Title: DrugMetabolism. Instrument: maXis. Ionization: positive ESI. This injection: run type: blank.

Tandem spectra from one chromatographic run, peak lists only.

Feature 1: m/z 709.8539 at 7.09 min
99.0778:7 108.0826:13 117.0866:10 137.1057:9 166.1274:12 175.1315:17 215.1465:10 365.1367:100 366.1353:20 447.2884:10 706.1486:14 706.4844:26 706.8159:12 707.5829:16

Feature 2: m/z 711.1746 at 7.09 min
99.0766:35 101.0910:27 108.0821:44 117.0880:78 137.1048:44 166.1245:26 175.1321:49 195.1468:27 215.1512:27 233.1747:26 291.2147:26 365.1366:100 366.1367:54 707.5773:32

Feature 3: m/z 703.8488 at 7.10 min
87.0387:8 101.0922:10 108.0816:11 117.0889:42 118.0923:7 157.1195:9 166.1278:11 175.1311:30 233.1743:25 270.2524:8 291.2166:20 365.1359:100 366.1371:8 367.2658:8

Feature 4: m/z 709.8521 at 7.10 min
108.0841:11 117.0891:13 166.1260:13 175.1307:14 176.1365:9 195.1440:8 233.1748:12 365.1349:100 366.1409:17 706.1485:17 706.4749:13 706.8219:12 707.4826:10 707.5797:16

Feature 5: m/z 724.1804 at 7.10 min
101.0908:44 117.0863:54 157.1192:26 166.1254:28 175.1330:31 213.7844:21 233.1753:40 325.2225:35 444.2616:28 495.2699:37 551.3286:46 607.3931:48 608.4048:35 663.4621:100

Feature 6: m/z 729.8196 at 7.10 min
137.1044:11 206.1438:8 225.1684:9 233.1691:11 447.2981:13 721.5267:9 725.5854:8 725.8329:67 726.1653:100 726.5006:76 726.5890:25 726.8372:51 727.1641:9 727.5966:13

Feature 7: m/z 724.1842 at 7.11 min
99.0760:17 108.0816:16 115.0716:17 117.0872:17 195.1407:21 215.1409:18 233.1753:34 505.3363:19 607.3803:24 608.3897:20 663.4559:100 664.4570:47 721.6267:19 724.1829:23

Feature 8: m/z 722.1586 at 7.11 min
117.0867:52 175.1298:61 233.1715:61 247.8313:72 325.2229:47 371.2349:42 438.2867:61 447.2936:49 467.3071:52 496.3353:43 525.8478:44 607.3846:46 663.4603:100 664.4609:58

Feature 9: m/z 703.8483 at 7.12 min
99.0771:11 101.0923:10 108.0827:33 115.0731:10 117.0875:69 137.1042:24 157.1198:12 166.1264:17 175.1327:51 204.1519:14 233.1721:34 291.2139:23 365.1368:100 366.1394:17

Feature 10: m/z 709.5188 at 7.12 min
99.0770:8 117.0872:13 137.1036:7 175.1340:12 233.1750:10 349.2601:8 365.1374:100 366.1372:23 505.3341:11 706.1290:7 706.1620:7 706.4834:15 706.8183:10 707.5791:14

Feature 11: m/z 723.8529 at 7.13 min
108.0833:56 117.0883:100 175.0916:32 175.1318:42 213.1126:38 232.1125:44 233.1759:33 249.0587:36 325.2115:48 525.8594:35 551.3339:50 607.3917:93 663.4538:100 664.4613:47

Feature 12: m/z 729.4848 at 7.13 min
99.0752:6 117.0881:8 175.1309:10 215.1376:5 621.4227:6 725.4964:31 725.6086:6 725.8295:100 726.1660:89 726.4965:34 726.5910:9 726.8306:24 727.1711:6 729.4804:6

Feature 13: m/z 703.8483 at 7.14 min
99.0784:18 108.0825:36 115.0734:23 117.0877:100 137.1047:32 157.1195:24 166.1251:28 175.1325:87 204.1519:14 224.1730:28 233.1738:56 291.2182:16 365.1372:93 366.1418:24

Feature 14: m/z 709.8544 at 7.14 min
108.0824:23 115.0722:11 117.0869:20 137.1041:11 166.1249:9 175.1322:20 195.8052:11 233.1717:17 291.2183:9 365.1362:100 366.1383:24 505.3294:10 706.8192:11 707.5877:13

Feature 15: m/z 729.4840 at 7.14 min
108.0823:4 117.0880:5 175.1306:6 337.1056:7 563.3757:6 725.4096:5 725.5002:29 725.5848:6 725.8324:93 726.1673:100 726.4997:41 726.5902:12 726.8350:15 729.4846:12

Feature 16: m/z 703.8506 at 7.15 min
99.0768:25 108.0821:23 115.0704:22 117.0878:97 137.1032:35 157.1195:17 166.1293:15 175.1299:64 204.1513:17 233.1723:45 262.1935:13 291.2166:18 365.1370:100 366.1377:15

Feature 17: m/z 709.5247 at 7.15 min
87.0388:15 99.0769:12 108.0811:15 117.0869:28 137.1031:11 166.1271:14 175.1314:26 195.1479:10 215.1501:19 233.1744:15 365.1357:100 366.1402:17 706.8182:10 707.5793:17

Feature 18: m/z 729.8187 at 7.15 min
83.0818:6 115.0672:7 117.0878:10 175.1313:18 309.2789:7 310.2781:7 679.4647:9 725.8252:52 726.1661:100 726.4997:54 726.5901:9 726.7255:7 726.8267:23 727.1672:13

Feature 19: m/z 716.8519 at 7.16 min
99.0755:24 117.0840:25 186.1205:33 244.1602:25 247.8306:39 286.8524:29 380.2425:45 409.2651:32 438.2853:86 447.2947:50 467.3112:100 496.3298:37 505.3369:26 679.4623:29

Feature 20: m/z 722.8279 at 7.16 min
99.0766:52 117.0867:54 137.1083:30 157.1159:25 175.1315:100 233.1680:46 267.1812:23 283.2608:31 380.7523:48 447.2995:24 467.3100:25 551.3343:41 607.3932:25 663.4507:90

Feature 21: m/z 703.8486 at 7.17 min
99.0753:30 108.0822:46 115.0711:25 117.0875:77 137.1040:31 157.1197:20 166.1273:30 175.1314:65 195.1466:15 204.1537:16 233.1749:53 291.2177:15 349.2589:18 365.1373:100

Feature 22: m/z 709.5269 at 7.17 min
99.0749:11 108.0830:12 115.0714:13 117.0870:17 137.1038:23 166.1249:17 175.1312:27 186.1228:24 195.1478:13 233.1726:29 291.2120:9 365.1377:100 366.1405:24 707.5810:19

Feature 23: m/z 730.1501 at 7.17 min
81.0231:11 108.0816:11 117.0905:11 157.1165:12 232.1169:14 233.1750:33 621.4195:24 726.1609:56 726.4928:100 726.5869:17 726.6299:16 726.8339:51 727.1674:18 730.1423:15

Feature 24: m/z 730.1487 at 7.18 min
99.0765:12 108.0839:13 117.0898:10 137.1028:9 175.1315:20 233.1728:15 621.4247:15 679.4584:14 726.1635:57 726.4979:100 726.5974:15 726.8350:38 727.1615:22 730.1523:22

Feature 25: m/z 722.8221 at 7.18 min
99.0793:46 115.0716:32 117.0886:100 175.1318:48 213.1199:31 233.1737:56 409.2682:55 438.2938:33 438.7928:46 467.2994:47 496.3282:32 663.4521:95 664.4610:71 679.4538:37

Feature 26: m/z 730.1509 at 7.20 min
115.0723:12 117.0875:24 175.1302:11 186.1232:12 215.1500:15 447.2932:11 621.4222:16 725.8297:17 726.1599:93 726.5000:100 726.6034:15 726.8354:44 727.1735:20 730.1458:33

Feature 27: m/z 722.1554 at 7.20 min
99.0767:100 117.0882:94 157.1217:55 175.1355:69 186.1240:61 233.1759:69 247.8284:73 273.1879:44 409.2656:79 438.2847:68 467.3150:42 496.3245:57 496.8327:61 525.3560:44

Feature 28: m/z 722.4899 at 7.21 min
99.0768:57 117.0870:99 157.1199:58 175.1316:89 186.1230:66 215.1425:54 233.1724:71 267.1733:66 380.2473:50 380.7429:62 409.2733:61 410.2750:53 438.2879:53 663.4577:100

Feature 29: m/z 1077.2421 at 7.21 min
174.0696:3 206.1416:3 233.1721:2 389.3203:3 621.4210:3 679.4564:3 737.5027:2 738.5138:4 911.6345:3 1074.2729:8 1074.7681:16 1075.2817:8 1075.7312:5 1077.2463:100

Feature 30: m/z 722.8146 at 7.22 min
99.0752:52 117.0867:85 137.1017:41 157.1221:52 166.1250:42 175.1318:85 283.2632:40 305.8735:50 351.2224:37 467.3075:44 496.8307:47 621.4210:44 663.4525:100 679.4596:41

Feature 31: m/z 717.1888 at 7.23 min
101.0919:45 175.1318:49 186.1249:84 215.1470:63 244.1646:52 247.8307:65 267.1768:67 302.2094:54 409.2694:44 409.7692:43 438.2892:70 467.3128:100 525.3497:49 679.4580:43

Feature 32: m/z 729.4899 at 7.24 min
108.0821:3 115.0711:3 117.0912:4 175.1331:6 273.1966:3 447.3188:3 679.4579:4 725.4955:26 725.8306:94 726.1655:100 726.5023:39 726.5901:3 726.8354:13 727.1720:6

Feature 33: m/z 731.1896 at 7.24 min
99.0795:30 117.0865:59 157.1198:26 233.1699:26 249.0568:27 307.0993:27 485.3393:30 505.3371:60 539.2756:42 621.4177:39 679.4608:45 713.4011:30 727.1653:28 729.4943:100

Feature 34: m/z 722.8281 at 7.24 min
99.0769:39 115.0733:39 117.0872:99 157.1192:35 175.1313:61 186.1203:40 215.1400:37 233.1735:54 247.8288:34 267.1748:45 273.1864:38 607.3907:49 663.4534:100 664.4657:37

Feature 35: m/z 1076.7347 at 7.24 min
157.1009:2 175.1247:2 177.1160:3 186.1152:2 214.0289:2 215.1421:4 679.4421:4 679.4963:3 737.5104:3 749.3612:3 853.5973:3 1074.2678:17 1074.7744:14 1076.7456:100

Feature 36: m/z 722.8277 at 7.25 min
99.0766:37 101.0910:35 117.0870:73 175.1331:100 186.1237:36 213.1209:33 233.1749:60 244.1654:43 247.8286:34 267.1760:34 438.2873:47 496.3265:49 663.4528:65 664.4528:67

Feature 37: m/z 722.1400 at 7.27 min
117.0890:100 175.1303:47 186.1195:56 233.1707:41 273.1862:43 409.2669:62 438.2853:78 438.7936:69 467.3131:56 467.8086:61 496.3355:69 505.3392:42 525.8540:51 663.4522:59

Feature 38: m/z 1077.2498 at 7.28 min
160.9728:2 325.6505:2 621.4120:2 681.9661:3 829.5311:2 911.6340:2 969.6553:2 1014.1371:2 1027.7106:3 1066.7661:2 1074.2717:5 1074.7694:7 1075.2836:7 1077.2510:100

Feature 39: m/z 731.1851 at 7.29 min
99.0756:28 108.0832:30 115.0729:21 117.0874:62 166.1271:31 175.1341:36 233.1767:21 244.1678:22 273.1812:20 291.2209:19 365.1430:20 621.4202:29 727.1722:21 729.4837:100

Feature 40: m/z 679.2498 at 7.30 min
242.8538:1 267.1175:1 292.8747:1 335.1877:1 337.1052:44 338.1080:11 365.1360:100 366.1409:22 367.1418:4 367.1786:1 377.1992:1

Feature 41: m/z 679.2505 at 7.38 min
83.0793:1 158.9692:1 175.0983:1 243.0993:3 251.8071:2 337.1065:49 338.1094:12 339.1102:3 365.0797:1 365.1353:100 366.1407:26 367.1182:2 367.1500:1 424.9578:1

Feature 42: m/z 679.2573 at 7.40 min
209.0343:1 249.1719:1 337.0371:1 337.1047:43 337.1433:3 338.1100:11 339.0839:1 339.1082:2 365.1367:100 366.1377:26 367.1446:5 438.9944:1 618.8792:1 643.2664:1

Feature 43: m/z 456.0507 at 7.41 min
121.0588:11 139.0569:10 149.0577:100 195.9771:9 239.0687:13 267.7979:9 293.0335:9 300.0304:10 343.8258:19 360.2338:9 382.2137:9 391.7657:9 392.0032:13 454.2268:12

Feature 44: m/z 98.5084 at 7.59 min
77.9942:12 79.9154:4 85.0219:6 87.0002:91 88.9956:6 90.9412:8 95.0062:6 96.0062:100 96.9808:5 97.0062:12

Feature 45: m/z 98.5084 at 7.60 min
86.9999:100 88.0006:5 90.0011:6 95.9909:7 96.0059:39 97.0030:12

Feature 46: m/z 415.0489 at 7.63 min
149.0577:100 160.9889:8 183.0360:8 254.9964:8 278.8362:9 283.0366:16 283.2009:8 353.8117:10 374.2080:11 389.3285:9 390.8750:9 393.7910:10 412.3503:12 415.0502:47
